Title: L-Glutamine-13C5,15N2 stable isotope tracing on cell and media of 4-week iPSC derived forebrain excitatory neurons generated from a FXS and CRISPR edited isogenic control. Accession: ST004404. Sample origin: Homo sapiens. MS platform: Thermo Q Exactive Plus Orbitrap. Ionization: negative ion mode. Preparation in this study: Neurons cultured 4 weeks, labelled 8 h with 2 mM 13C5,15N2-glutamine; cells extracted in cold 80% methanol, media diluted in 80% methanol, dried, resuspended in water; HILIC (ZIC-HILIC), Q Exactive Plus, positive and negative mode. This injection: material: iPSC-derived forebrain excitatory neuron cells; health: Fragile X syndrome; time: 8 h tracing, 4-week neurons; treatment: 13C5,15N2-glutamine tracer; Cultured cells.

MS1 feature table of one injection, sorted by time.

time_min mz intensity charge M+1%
3.52 94.040 7.3e5 - -
3.52 187.073 7.3e5 - -
3.52 180.077 7.3e5 - -
3.52 220.084 7.2e5 - -
3.52 153.030 7.2e5 - -
3.52 154.061 7.2e5 - -
3.52 219.088 7.1e5 - -
3.52 213.078 7.0e5 - -
3.52 215.068 7.0e5 - -
3.52 119.035 6.9e5 - -
3.52 269.116 6.8e5 1 3
3.52 253.084 6.7e5 - -
3.52 137.071 6.7e5 - -
3.52 95.060 6.7e5 - -
3.52 252.100 6.7e5 1 3
3.52 207.088 6.7e5 - -
3.52 215.093 6.7e5 - -
3.52 181.051 6.7e5 - -
3.52 264.100 6.6e5 - -
3.52 126.030 6.6e5 - -
3.52 227.068 6.4e5 - -
3.52 187.098 6.3e5 - -
3.52 197.057 6.2e5 - -
3.52 141.029 6.2e5 - -
3.52 170.071 6.2e5 - -
3.52 244.084 6.2e5 - -
3.52 168.041 6.2e5 - -
3.52 214.109 6.2e5 - -
3.52 144.043 6.1e5 - -
3.52 116.034 6.0e5 - -
3.52 249.089 6.0e5 - -
3.52 115.050 5.9e5 - -
3.52 108.032 5.8e5 - -
3.52 246.100 5.8e5 - -
3.52 164.057 5.8e5 - -
3.52 112.050 5.7e5 - -
3.52 266.116 5.7e5 - -
3.52 155.045 5.5e5 - -
3.52 204.052 5.5e5 - -
3.52 180.041 5.5e5 - -
3.52 72.992 5.4e5 - -
3.52 125.071 5.4e5 - -
3.52 178.072 5.4e5 - -
3.52 139.014 5.4e5 - -
3.52 206.068 5.4e5 - -
3.52 141.066 5.3e5 - -
3.52 267.100 5.3e5 - -
3.52 176.093 5.3e5 - -
3.52 282.111 5.2e5 - -
3.52 226.109 5.2e5 - -
3.52 96.044 5.2e5 - -
3.52 152.082 5.1e5 - -
3.52 192.088 5.0e5 - -
3.52 222.078 5.0e5 - -
3.52 195.067 5.0e5 - -
3.52 231.100 4.9e5 - -
3.52 156.031 4.9e5 - -
3.52 234.099 4.8e5 - -
3.52 174.030 4.8e5 - -
3.52 278.116 4.8e5 - -
3.52 126.018 4.8e5 - -
3.52 179.093 4.7e5 - -
3.52 216.052 4.7e5 - -
3.52 215.057 4.7e5 - -
3.52 217.084 4.7e5 - -
3.52 103.029 4.6e5 - -
3.52 270.111 4.5e5 - -
3.52 127.014 4.4e5 - -
3.52 238.085 4.4e5 - -
3.52 254.105 4.4e5 - -
3.52 168.077 4.3e5 - -
3.52 240.100 4.3e5 - -
3.52 226.084 4.3e5 - -
3.52 271.095 4.3e5 - -
3.52 248.079 4.2e5 - -
3.52 244.120 4.2e5 - -
3.52 268.096 4.2e5 - -
3.52 250.085 4.2e5 - -
3.52 188.046 4.2e5 - -
3.52 253.121 4.1e5 - -
3.52 208.062 4.1e5 - -
3.52 259.095 4.1e5 - -
3.52 281.116 4.1e5 - -
3.52 112.998 4.1e5 - -
3.52 182.056 4.1e5 - -
3.52 137.058 4.1e5 - -
3.52 153.066 4.1e5 - -
3.52 239.068 4.0e5 - -
3.52 296.127 3.9e5 - -
3.52 257.079 3.9e5 - -
3.52 221.104 3.9e5 - -
3.52 129.030 3.9e5 - -
3.52 201.041 3.8e5 - -
3.52 199.098 3.8e5 - -
3.52 221.068 3.8e5 - -
3.52 231.088 3.8e5 - -
3.52 258.100 3.8e5 - -
3.52 167.057 3.8e5 - -
3.52 229.073 3.8e5 - -
3.52 241.120 3.7e5 - -
3.52 265.085 3.6e5 - -
3.52 129.045 3.6e5 - -
3.52 235.074 3.6e5 - -
3.52 273.111 3.5e5 - -
3.52 217.109 3.5e5 - -
3.52 167.045 3.4e5 - -
3.52 219.052 3.4e5 - -
3.52 256.095 3.4e5 - -
3.52 185.070 3.4e5 - -
3.52 294.111 3.3e5 - -
3.52 238.073 3.3e5 - -
3.52 271.132 3.3e5 - -
3.52 228.052 3.2e5 - -
3.52 283.095 3.2e5 - -
3.52 284.127 3.2e5 - -
3.52 276.100 3.1e5 - -
3.52 260.115 3.1e5 - -
3.52 245.116 3.1e5 - -
3.52 72.008 3.1e5 - -
3.52 245.079 3.1e5 - -
3.52 256.120 3.1e5 - -
3.52 227.093 3.1e5 - -
3.52 290.116 3.0e5 - -
3.52 232.120 2.9e5 - -
3.52 254.116 2.9e5 - -
3.52 235.083 2.9e5 - -
3.52 256.084 2.8e5 - -
3.52 197.046 2.8e5 - -
3.52 265.121 2.8e5 - -
3.52 310.142 2.8e5 - -
3.52 285.111 2.8e5 - -
3.52 223.083 2.8e5 - -
3.52 234.063 2.8e5 - -
3.52 254.080 2.7e5 - -
3.52 280.132 2.7e5 - -
3.52 238.109 2.7e5 - -
3.52 242.116 2.7e5 - -
3.52 280.095 2.6e5 - -
3.52 233.104 2.6e5 - -
3.52 260.079 2.6e5 - -
3.52 287.127 2.6e5 - -
3.52 143.082 2.5e5 - -
3.52 283.131 2.5e5 - -
3.52 247.095 2.5e5 - -
3.52 248.115 2.5e5 - -
3.52 263.105 2.5e5 - -
3.52 308.127 2.5e5 - -
3.52 224.057 2.4e5 - -
3.52 85.039 2.4e5 - -
3.52 269.080 2.4e5 - -
3.52 310.106 2.4e5 - -
3.52 324.122 2.4e5 - -
3.52 305.127 2.4e5 - -
3.52 270.100 2.3e5 - -
3.52 279.111 2.3e5 - -
3.52 192.041 2.3e5 - -
3.52 245.104 2.3e5 - -
3.52 252.090 2.3e5 - -
3.52 261.111 2.3e5 - -
3.52 335.137 2.3e5 - -
3.52 321.122 2.3e5 - -
3.52 178.098 2.2e5 - -
3.52 306.111 2.2e5 - -
3.52 258.111 2.2e5 - -
3.52 236.094 2.1e5 - -
3.52 300.122 2.1e5 - -
3.55 292.096 1.0e5 - -
3.57 248.998 6.6e5 - -
3.57 134.046 5.0e5 - -
3.57 115.039 2.7e5 - -
3.57 128.932 2.1e5 - -
3.57 95.979 1.5e5 - -
3.57 157.086 1.4e5 - -
3.57 249.098 1.3e5 - -
3.57 117.055 1.3e5 - -
3.60 80.964 9.0e5 - -
3.60 112.984 4.2e5 - -
3.60 116.927 2.0e5 - -
3.60 164.071 1.7e5 - -
3.60 144.065 1.7e5 - -
3.60 247.084 1.0e5 - -
3.62 158.081 1.6e5 - -
3.62 279.100 1.4e5 1 10
3.62 100.984 1.3e5 - -
3.64 107.037 3.7e5 - -
3.72 239.105 8.3e5 - -
3.72 237.089 7.3e5 - -
3.72 255.100 6.7e5 1 22
3.72 243.100 6.6e5 - -
3.72 241.084 6.0e5 - -
3.72 242.105 6.0e5 - -
3.72 229.084 6.0e5 - -
3.72 226.073 5.9e5 - -
3.72 251.105 5.5e5 - -
3.72 224.094 5.3e5 - -
3.72 269.116 5.0e5 - -
3.72 223.073 4.1e5 - -
3.72 232.084 4.0e5 - -
3.72 253.084 4.0e5 - -
3.72 267.100 3.9e5 - -
